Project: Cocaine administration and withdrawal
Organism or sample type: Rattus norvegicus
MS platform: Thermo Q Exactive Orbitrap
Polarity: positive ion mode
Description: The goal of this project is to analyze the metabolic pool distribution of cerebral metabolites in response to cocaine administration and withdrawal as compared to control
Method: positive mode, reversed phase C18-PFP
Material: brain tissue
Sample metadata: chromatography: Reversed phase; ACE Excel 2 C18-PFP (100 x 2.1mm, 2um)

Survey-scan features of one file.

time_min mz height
5.16 669.2 5.9e4
5.16 236.2 5.0e4
5.16 355.3 4.7e4
5.16 344.1 4.5e4
5.16 241.3 4.3e4
5.16 455.4 4.3e4
5.16 595.3 4.0e4
5.16 327.2 3.8e4
5.16 598.4 3.5e4
5.16 576.5 3.1e4
5.16 596.4 2.9e4
5.16 356.4 2.4e4
5.16 349.2 2.3e4
5.17 647.1 1.0e5
5.17 383.1 9.8e4
5.17 191.2 7.3e4
5.17 345.2 4.6e4
5.17 575.3 4.3e4
5.17 378.1 4.2e4
5.17 668.4 4.1e4
5.17 382.2 3.5e4
5.17 210.2 2.8e4
5.17 393.3 2.6e4
5.17 516.1 2.5e4
5.17 317.3 2.4e4
5.17 471.3 2.4e4
5.17 425.1 2.3e4
5.17 458.1 2.1e4
5.17 466.1 7.8e4
5.17 574.2 5.0e4
5.17 293.1 3.0e4
5.17 125.2 2.8e4
5.17 266.1 2.6e4
5.17 240.2 2.5e4
5.17 581.6 2.3e4
5.17 537.4 2.3e4
5.17 528.7 2.2e4
5.18 297.2 6.7e4
5.18 294.0 5.6e4
5.18 320.1 5.6e4
5.18 343.3 4.4e4
5.18 650.6 3.3e4
5.18 321.3 2.7e4
5.18 482.4 2.5e4
5.18 413.4 2.3e4
5.18 465.3 2.1e4
5.19 235.3 1.1e5
5.19 200.9 8.8e4
5.19 417.2 2.1e4
5.20 679.5 5.0e4
5.20 617.7 4.6e4
5.20 257.0 3.7e4
5.20 233.2 3.2e4
5.20 674.5 3.0e4
5.20 387.3 3.0e4
5.20 611.3 2.8e4
5.20 610.3 2.2e4
5.20 723.3 2.2e4
5.20 249.2 4.0e4
5.20 457.4 3.7e4
5.20 268.7 3.4e4
5.20 456.3 3.2e4
5.20 539.3 3.1e4
5.20 431.5 2.8e4
5.20 538.1 2.6e4
5.20 429.3 2.6e4
5.20 130.2 2.3e4
5.21 281.2 7.3e4
5.21 298.1 6.7e4
5.21 423.2 3.5e4
5.21 95.3 3.2e4
5.21 623.2 2.7e4
5.21 603.3 2.6e4
5.21 136.2 2.5e4
5.21 440.6 2.1e4
5.22 219.2 3.4e4
5.22 303.2 3.1e4
5.22 598.0 3.0e4
5.22 258.1 2.8e4
5.22 534.1 2.5e4
5.23 590.0 5.5e4
5.23 360.1 4.9e4
5.23 365.2 3.8e4
5.23 213.1 3.4e4
5.23 230.1 2.9e4
5.23 486.2 2.4e4
5.23 608.4 2.2e4
5.23 314.1 7.9e4
5.23 319.3 4.1e4
5.23 898.5 3.2e4
5.24 268.2 6.2e4
5.24 610.6 2.4e4
5.24 469.3 2.2e4
5.25 329.3 8.1e4
5.25 278.5 3.8e4
5.25 737.7 3.1e4
5.25 442.2 2.7e4
5.25 397.2 2.6e4
5.25 543.0 2.5e4
5.25 499.3 2.5e4
5.25 612.8 2.4e4
5.26 420.0 7.8e4
5.26 463.3 7.7e4
5.26 280.2 7.7e4
5.26 445.3 7.4e4
5.26 450.1 6.7e4
5.26 451.1 5.7e4
5.26 465.3 5.4e4
5.26 446.3 4.5e4
5.26 372.1 4.4e4
5.26 478.2 3.2e4
5.26 406.3 2.5e4
5.26 597.2 2.5e4
5.26 392.2 5.5e4
5.26 429.3 5.3e4
5.26 422.2 3.0e4
5.26 480.4 3.0e4
5.26 425.4 2.6e4
5.26 434.2 2.4e4
5.26 366.4 2.4e4
5.26 685.4 2.2e4
5.27 646.1 6.1e4
5.27 608.0 2.8e4
5.27 714.1 2.3e4
5.27 629.2 2.2e4
5.27 288.2 6.7e4
5.27 255.0 6.2e4
5.27 299.3 5.3e4
5.27 296.1 4.5e4
5.27 333.4 3.5e4
5.27 612.4 2.7e4
5.27 578.8 2.7e4
5.27 419.3 2.3e4
5.28 338.1 4.3e4
5.28 205.2 4.0e4
5.28 608.6 3.9e4
5.28 795.6 3.2e4
5.28 271.3 3.1e4
5.28 312.6 2.7e4
5.28 871.9 2.1e4
5.29 105.0 9.3e4
5.29 274.2 5.2e4
5.29 538.3 4.2e4
5.29 421.2 4.1e4
5.29 387.5 3.5e4
5.29 157.2 3.2e4
5.29 539.3 3.0e4
5.29 343.3 2.9e4
5.29 881.7 2.7e4
5.29 344.2 2.7e4
5.29 382.3 2.6e4
5.29 219.2 2.6e4
5.29 509.0 2.6e4
5.29 554.6 2.4e4
5.29 470.1 2.3e4
5.29 426.2 2.3e4
5.29 248.2 2.2e4
5.29 541.4 2.1e4
5.30 191.2 1.0e5
5.30 114.2 8.5e4
5.30 399.2 8.4e4
5.30 160.4 5.9e4
5.30 200.3 5.3e4
5.30 619.6 4.7e4
5.30 664.8 4.5e4
5.30 223.2 3.9e4
5.30 193.1 3.8e4
5.30 227.3 3.6e4
5.30 602.3 3.3e4
5.30 620.6 3.3e4
5.30 653.5 3.1e4
5.30 220.2 3.0e4
5.30 584.3 3.0e4
5.30 249.2 2.8e4
5.30 415.1 2.7e4
5.30 307.3 2.7e4
5.30 520.4 2.4e4
5.30 510.1 2.4e4
5.30 490.4 2.2e4
5.30 675.7 2.1e4
5.30 514.4 2.1e4
5.30 534.2 2.1e4
5.30 232.1 2.1e4
5.30 152.2 3.4e4
5.30 663.6 3.1e4
5.30 596.6 2.1e4
5.31 167.1 1.0e5
5.31 340.2 4.8e4
5.31 345.3 4.4e4
5.31 669.2 4.3e4
5.31 202.1 3.1e4
5.31 395.3 3.1e4
5.31 192.2 2.9e4
5.31 404.0 2.9e4
5.31 358.2 2.9e4
5.31 367.3 2.8e4
5.31 621.6 2.8e4
5.31 535.7 2.7e4
5.31 464.3 2.6e4
5.31 85.2 2.4e4
